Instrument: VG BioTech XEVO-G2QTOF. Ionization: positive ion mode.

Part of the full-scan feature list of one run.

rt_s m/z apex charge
441 140.995 1.3e2 -
441 131.536 1.3e2 -
442 539.274 2.4e2 1
442 500.251 1.9e2 -
442 527.194 1.3e2 -
442 130.007 2.9e2 -
443 147.076 2.0e2 -
443 199.168 2.0e2 -
443 149.932 1.4e2 -
443 691.373 2.3e2 -
443 156.990 2.2e2 -
443 171.140 1.4e2 -
444 171.148 1.9e2 -
444 251.139 3.4e2 -
444 148.061 1.8e2 -
444 147.928 1.3e2 -
445 130.052 1.9e2 -
445 223.984 1.8e2 -
445 121.065 1.3e2 -
447 158.004 4.0e2 -
447 184.982 4.7e2 -
447 158.963 5.1e2 -
447 1120.615 1.2e2 -
448 467.243 1.6e2 -
448 431.222 1.2e2 -
448 538.247 3.9e2 -
448 110.020 3.0e2 -
448 485.279 2.3e2 -
449 421.270 4.1e2 -
449 223.096 2.1e2 -
449 484.263 4.1e2 -
449 421.283 2.8e2 -
449 184.985 2.8e2 -
449 178.054 2.0e2 -
449 506.197 1.9e2 -
449 1120.365 1.7e2 -
449 225.181 1.6e2 -
449 128.950 1.5e2 -
449 510.287 1.3e2 -
450 484.280 3.7e2 -
